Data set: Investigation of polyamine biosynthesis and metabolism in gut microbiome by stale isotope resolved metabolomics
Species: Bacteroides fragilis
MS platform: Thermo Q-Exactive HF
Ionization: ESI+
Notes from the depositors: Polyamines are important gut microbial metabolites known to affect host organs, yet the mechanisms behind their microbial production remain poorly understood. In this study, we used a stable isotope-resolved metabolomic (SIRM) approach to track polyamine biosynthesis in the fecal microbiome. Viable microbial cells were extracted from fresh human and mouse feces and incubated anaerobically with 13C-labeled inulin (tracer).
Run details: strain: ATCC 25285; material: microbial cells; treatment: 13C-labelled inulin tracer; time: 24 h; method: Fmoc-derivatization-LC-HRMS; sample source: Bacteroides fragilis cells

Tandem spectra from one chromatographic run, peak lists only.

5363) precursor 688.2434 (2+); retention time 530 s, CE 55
114.055 : 6, 116.071 : 4, 146.039 : 6, 148.055 : 5, 158.039 : 8, 178.078 : 39, 179.086 : 100, 180.089 : 16, 241.054 : 24, 253.054 : 8, 255.033 : 8, 259.064 : 7, 271.064 : 7, 273.044 : 25, 291.054 : 5, 292.101 : 13, 324.091 : 7, 394.097 : 5

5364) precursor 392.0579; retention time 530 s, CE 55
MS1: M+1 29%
139.979 : 8, 149.023 : 5, 165.070 : 100, 166.073 : 5, 178.078 : 10, 179.086 : 24, 180.089 : 5, 239.015 : 20, 252.995 : 5, 268.990 : 14, 271.005 : 10, 287.000 : 5, 288.047 : 9, 308.074 : 6, 322.052 : 5

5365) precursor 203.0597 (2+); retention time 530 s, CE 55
56.966 : 34, 130.018 : 5, 132.033 : 6, 142.018 : 9, 160.028 : 11, 178.039 : 8, 178.078 : 61, 179.086 : 100, 180.089 : 17, 196.049 : 5

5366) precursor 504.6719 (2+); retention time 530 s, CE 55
70.066 : 6, 172.028 : 4, 178.078 : 46, 179.086 : 100, 180.089 : 13, 190.039 : 4, 241.054 : 15, 255.033 : 6, 259.064 : 5, 273.043 : 17, 291.055 : 4, 292.101 : 8, 304.879 : 4, 324.091 : 5

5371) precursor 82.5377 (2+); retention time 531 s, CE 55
51.141 : 5, 52.178 : 4, 53.033 : 5, 55.055 : 33, 56.966 : 100, 59.050 : 4, 63.182 : 5, 65.715 : 6, 67.511 : 23, 68.384 : 4, 71.030 : 35, 71.183 : 5, 71.190 : 5, 71.197 : 5, 74.094 : 6, 74.096 : 5, 76.516 : 11, 79.018 : 6, 79.667 : 5, 80.035 : 8, 80.675 : 5, 80.727 : 4, 82.538 : 7, 100.025 : 12, 117.363 : 5, 118.844 : 5

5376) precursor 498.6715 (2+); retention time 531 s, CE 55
70.066 : 4, 120.081 : 9, 178.078 : 40, 179.086 : 100, 180.089 : 13, 190.039 : 4, 202.773 : 4, 241.054 : 7, 273.043 : 7

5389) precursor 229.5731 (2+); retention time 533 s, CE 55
56.966 : 9, 70.066 : 5, 154.018 : 25, 172.028 : 31, 178.078 : 29, 179.086 : 100, 180.089 : 14, 188.023 : 4, 190.039 : 17, 195.044 : 4, 208.049 : 7

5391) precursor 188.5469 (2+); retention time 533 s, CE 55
55.935 : 6, 56.966 : 21, 70.066 : 6, 86.097 : 6, 99.045 : 5, 112.008 : 6, 128.951 : 10, 130.018 : 17, 146.961 : 4, 148.028 : 9, 154.018 : 18, 168.057 : 10, 172.028 : 22, 178.078 : 74, 179.086 : 100, 180.089 : 16, 195.044 : 5, 196.052 : 21, 197.055 : 5

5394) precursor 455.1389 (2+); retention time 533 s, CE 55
178.078 : 46, 179.086 : 100, 180.089 : 15, 241.054 : 9, 273.044 : 13, 292.100 : 5

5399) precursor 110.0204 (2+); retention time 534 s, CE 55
54.517 : 19, 65.696 : 18, 67.055 : 99, 67.953 : 26, 68.313 : 22, 68.453 : 29, 68.953 : 100, 69.071 : 25, 74.157 : 23, 77.285 : 22, 80.597 : 18, 80.693 : 20, 80.730 : 21, 81.070 : 47, 86.993 : 22, 87.005 : 42, 88.005 : 18, 88.831 : 18, 97.010 : 23, 100.025 : 36, 105.004 : 87, 113.964 : 27, 119.177 : 18, 128.019 : 22, 134.886 : 19, 146.566 : 18, 152.771 : 17, 162.044 : 18, 167.385 : 22, 204.881 : 78

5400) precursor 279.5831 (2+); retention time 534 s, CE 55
56.966 : 18, 57.071 : 5, 67.055 : 7, 69.071 : 4, 81.071 : 11, 84.960 : 4, 93.071 : 6, 95.086 : 6, 109.076 : 5, 109.102 : 5, 121.065 : 12, 132.033 : 6, 133.065 : 6, 142.018 : 5, 149.023 : 52, 153.070 : 5, 154.908 : 4, 156.051 : 6, 160.028 : 8, 165.070 : 7, 176.071 : 5, 178.039 : 9, 178.078 : 83, 179.086 : 100, 180.089 : 11, 196.049 : 5, 197.060 : 8, 204.779 : 7, 233.201 : 5, 261.196 : 7, 273.045 : 4, 273.061 : 4

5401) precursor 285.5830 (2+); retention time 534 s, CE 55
56.966 : 17, 144.033 : 5, 153.070 : 6, 154.018 : 18, 172.028 : 23, 178.078 : 70, 179.086 : 100, 180.089 : 12, 188.023 : 5, 190.039 : 12, 197.060 : 11, 208.049 : 6, 241.042 : 5, 256.264 : 5, 273.044 : 5

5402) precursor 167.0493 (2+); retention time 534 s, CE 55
55.935 : 14, 56.966 : 7, 84.960 : 37, 102.971 : 12, 114.040 : 5, 120.081 : 20, 120.981 : 4, 125.954 : 5, 128.951 : 11, 145.023 : 6, 146.961 : 5, 152.062 : 56, 154.028 : 5, 165.070 : 100, 178.078 : 6, 196.052 : 9, 203.561 : 5

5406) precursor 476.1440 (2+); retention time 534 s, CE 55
178.078 : 45, 179.086 : 100, 180.089 : 15, 241.054 : 14, 255.033 : 5, 259.064 : 5, 271.064 : 4, 273.043 : 16, 292.101 : 8, 324.091 : 4

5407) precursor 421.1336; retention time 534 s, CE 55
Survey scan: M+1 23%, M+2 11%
158.039 : 18, 165.070 : 8, 176.050 : 5, 178.078 : 39, 179.086 : 100, 180.089 : 9

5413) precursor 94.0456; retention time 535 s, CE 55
50.034 : 30, 54.996 : 25, 67.055 : 92, 71.030 : 36, 74.034 : 24, 74.067 : 26, 74.104 : 32, 87.984 : 33, 91.002 : 100, 91.055 : 31

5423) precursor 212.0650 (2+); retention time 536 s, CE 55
55.055 : 5, 56.966 : 8, 60.959 : 7, 62.897 : 4, 68.050 : 5, 68.296 : 5, 70.066 : 46, 77.229 : 5, 83.086 : 7, 84.045 : 7, 84.355 : 4, 84.960 : 11, 86.097 : 17, 95.086 : 6, 98.061 : 14, 122.084 : 16, 154.074 : 5, 158.011 : 9, 159.035 : 5, 160.055 : 5, 165.070 : 14, 166.073 : 5, 169.076 : 45, 170.079 : 6, 176.021 : 11, 177.045 : 6, 178.078 : 58, 179.086 : 100, 180.089 : 28, 183.149 : 5, 185.072 : 6, 193.076 : 8, 204.401 : 16, 241.015 : 7, 304.864 : 9, 304.885 : 7

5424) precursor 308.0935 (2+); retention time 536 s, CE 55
56.966 : 11, 74.024 : 5, 95.061 : 4, 152.062 : 5, 153.070 : 12, 154.017 : 6, 165.070 : 6, 172.028 : 11, 178.078 : 72, 179.086 : 100, 180.089 : 13, 190.039 : 12, 197.060 : 28, 198.063 : 6, 203.601 : 7, 208.049 : 5, 241.054 : 17, 255.032 : 7, 259.064 : 6, 271.028 : 4, 273.044 : 23, 274.047 : 5, 291.054 : 6, 292.100 : 5, 304.881 : 4

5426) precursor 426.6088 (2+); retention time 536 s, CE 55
120.081 : 5, 125.016 : 6, 154.018 : 8, 167.086 : 5, 172.028 : 9, 178.078 : 38, 179.086 : 100, 180.089 : 13, 190.039 : 8, 241.053 : 4, 273.044 : 5

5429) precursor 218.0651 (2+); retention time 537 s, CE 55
65.507 : 4, 68.050 : 8, 70.066 : 13, 72.938 : 5, 73.999 : 4, 74.038 : 4, 84.193 : 4, 114.056 : 5, 141.995 : 38, 143.996 : 5, 160.006 : 13, 165.070 : 7, 169.991 : 5, 177.070 : 11, 178.078 : 47, 179.086 : 100, 180.089 : 30, 195.081 : 10, 210.122 : 6, 241.017 : 8

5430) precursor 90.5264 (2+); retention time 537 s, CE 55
52.449 : 17, 56.966 : 19, 57.956 : 17, 65.801 : 20, 68.460 : 20, 68.486 : 28, 72.235 : 18, 72.938 : 26, 74.359 : 17, 76.516 : 19, 83.061 : 19, 84.511 : 18, 87.005 : 32, 88.005 : 18, 88.113 : 18, 95.981 : 16, 113.964 : 100, 131.974 : 29

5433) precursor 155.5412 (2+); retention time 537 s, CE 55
70.066 : 5, 72.938 : 100, 90.948 : 46, 108.959 : 6, 113.964 : 80, 131.974 : 29

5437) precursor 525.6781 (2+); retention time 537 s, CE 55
114.055 : 11, 116.071 : 6, 178.078 : 33, 179.086 : 100, 180.089 : 13, 223.043 : 5, 241.054 : 31, 253.054 : 8, 255.033 : 15, 259.064 : 10, 271.064 : 6, 273.044 : 34, 291.054 : 7, 292.101 : 15, 310.112 : 4, 324.091 : 8, 394.097 : 4

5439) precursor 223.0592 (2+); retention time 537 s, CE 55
56.966 : 28, 120.081 : 16, 130.018 : 4, 132.033 : 4, 142.018 : 9, 160.028 : 10, 165.070 : 14, 166.079 : 6, 178.039 : 9, 178.078 : 44, 179.086 : 100, 180.089 : 9, 196.049 : 5, 225.043 : 12, 227.022 : 4

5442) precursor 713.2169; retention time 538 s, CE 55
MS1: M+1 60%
56.966 : 6, 70.066 : 6, 144.033 : 5, 154.018 : 6, 172.028 : 7, 178.078 : 12, 179.086 : 22, 223.043 : 14, 241.054 : 85, 242.057 : 5, 253.054 : 10, 255.033 : 33, 259.064 : 24, 264.070 : 11, 271.028 : 10, 271.064 : 10, 273.043 : 100, 274.047 : 5, 278.049 : 7, 291.054 : 20, 292.101 : 24, 296.059 : 11, 306.080 : 7, 310.111 : 6, 324.091 : 13

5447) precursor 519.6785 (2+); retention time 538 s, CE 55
114.055 : 7, 116.071 : 5, 178.078 : 40, 179.086 : 100, 180.089 : 13, 241.054 : 25, 253.053 : 7, 255.033 : 12, 259.064 : 7, 271.064 : 7, 273.044 : 33, 291.054 : 5, 292.101 : 12, 304.871 : 5, 310.112 : 4, 324.091 : 7, 394.096 : 5

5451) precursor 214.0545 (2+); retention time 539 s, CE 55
56.966 : 32, 70.066 : 20, 116.071 : 4, 122.084 : 12, 130.036 : 23, 135.028 : 27, 139.041 : 13, 141.544 : 6, 144.033 : 100, 144.535 : 12, 146.536 : 15, 152.062 : 6, 152.535 : 5, 153.039 : 45, 153.541 : 5, 155.541 : 32, 162.044 : 5, 164.547 : 6, 165.070 : 41, 166.078 : 55, 167.049 : 7, 167.086 : 54, 168.089 : 6, 177.070 : 12, 178.078 : 8, 179.086 : 7, 193.065 : 4, 194.073 : 36, 195.081 : 24, 205.076 : 11, 214.051 : 5, 269.049 : 20, 283.028 : 10, 287.059 : 17, 301.039 : 5

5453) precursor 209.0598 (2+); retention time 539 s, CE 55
56.966 : 11, 70.066 : 5, 136.007 : 7, 153.070 : 8, 154.018 : 34, 172.028 : 32, 178.078 : 49, 179.086 : 100, 180.089 : 13, 181.065 : 30, 188.023 : 4, 190.039 : 13, 209.060 : 4

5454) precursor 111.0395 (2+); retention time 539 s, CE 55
65.848 : 48, 67.326 : 46, 68.379 : 50, 70.943 : 96, 71.333 : 49, 71.345 : 68, 71.367 : 49, 74.338 : 58, 74.348 : 45, 74.350 : 46, 74.371 : 47, 77.476 : 55, 78.995 : 57, 80.958 : 63, 84.544 : 50, 88.470 : 52, 92.680 : 48, 96.531 : 80, 101.064 : 52, 105.537 : 100, 108.803 : 50, 113.964 : 65, 117.353 : 48, 152.987 : 52, 159.755 : 49, 163.732 : 45, 197.443 : 48

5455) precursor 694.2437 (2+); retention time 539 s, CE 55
114.055 : 11, 116.071 : 8, 178.078 : 39, 179.086 : 100, 180.089 : 11, 241.054 : 28, 253.054 : 7, 255.033 : 10, 259.064 : 8, 271.064 : 8, 273.043 : 31, 291.054 : 7, 292.101 : 16, 310.112 : 5, 322.112 : 5, 324.091 : 9, 394.096 : 8

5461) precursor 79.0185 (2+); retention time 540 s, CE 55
53.039 : 32, 56.354 : 25, 56.966 : 100, 60.384 : 23, 63.230 : 29, 67.201 : 26, 68.344 : 24, 68.362 : 27, 68.392 : 29, 68.416 : 25, 70.741 : 23, 71.161 : 30, 71.212 : 28, 71.214 : 26, 71.231 : 22, 72.938 : 48, 73.400 : 22, 74.115 : 24, 74.212 : 40, 76.516 : 68, 77.347 : 25, 77.404 : 33, 79.022 : 27, 80.809 : 30, 85.822 : 26, 92.877 : 27, 95.050 : 48, 97.008 : 40, 113.964 : 32, 125.238 : 26, 135.982 : 24, 146.492 : 26

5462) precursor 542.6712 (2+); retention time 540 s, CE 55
114.055 : 6, 116.071 : 5, 178.078 : 39, 179.086 : 100, 180.089 : 16, 241.054 : 21, 253.054 : 5, 255.033 : 5, 259.064 : 8, 271.064 : 5, 273.044 : 23, 291.054 : 5, 292.101 : 10, 324.091 : 6, 394.096 : 4

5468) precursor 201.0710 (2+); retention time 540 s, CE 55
128.002 : 6, 128.056 : 13, 145.023 : 4, 146.013 : 6, 146.066 : 6, 154.028 : 4, 156.051 : 23, 172.046 : 10, 178.078 : 55, 179.086 : 100, 180.089 : 10, 190.056 : 5

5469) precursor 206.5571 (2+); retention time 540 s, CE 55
56.966 : 15, 57.071 : 6, 60.785 : 6, 81.071 : 5, 88.022 : 5, 91.055 : 6, 115.964 : 11, 128.002 : 26, 133.101 : 5, 137.905 : 7, 146.012 : 23, 149.024 : 5, 150.027 : 6, 150.490 : 6, 150.679 : 6, 154.907 : 8, 158.013 : 11, 160.006 : 5, 165.070 : 28, 166.078 : 29, 170.002 : 9, 176.023 : 22, 176.063 : 7, 177.070 : 9, 178.078 : 80, 178.504 : 6, 179.008 : 18, 179.086 : 100, 180.089 : 33, 184.000 : 8, 193.004 : 7, 194.073 : 24, 196.597 : 5, 211.947 : 6, 348.675 : 6, 350.472 : 6

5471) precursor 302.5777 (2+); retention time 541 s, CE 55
56.966 : 21, 57.071 : 4, 112.007 : 4, 128.002 : 6, 130.018 : 6, 146.013 : 5, 165.070 : 14, 178.078 : 74, 179.086 : 100, 180.089 : 14, 202.547 : 5, 202.559 : 5, 224.027 : 5

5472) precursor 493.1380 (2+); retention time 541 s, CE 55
178.078 : 50, 179.086 : 100, 180.089 : 15, 241.054 : 17, 255.033 : 6, 259.064 : 5, 271.064 : 4, 273.044 : 17, 292.101 : 8, 324.091 : 5

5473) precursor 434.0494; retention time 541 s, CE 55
70.066 : 7, 114.055 : 5, 126.928 : 5, 135.982 : 11, 137.998 : 5, 165.070 : 10, 165.975 : 19, 168.974 : 4, 178.078 : 36, 179.086 : 100, 180.089 : 12, 211.980 : 8

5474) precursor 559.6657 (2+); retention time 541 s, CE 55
178.078 : 44, 179.086 : 100, 180.089 : 14, 241.054 : 24, 253.054 : 6, 255.033 : 7, 259.064 : 7, 271.064 : 6, 273.044 : 26, 291.054 : 5, 292.101 : 6

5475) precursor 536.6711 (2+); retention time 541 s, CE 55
178.078 : 41, 179.086 : 100, 180.089 : 8, 241.054 : 9, 253.054 : 5, 273.043 : 11

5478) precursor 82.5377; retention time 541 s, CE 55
55.055 : 18, 56.966 : 100, 71.030 : 29, 71.097 : 4, 72.029 : 6, 74.066 : 4, 74.091 : 4, 79.019 : 10, 80.035 : 8
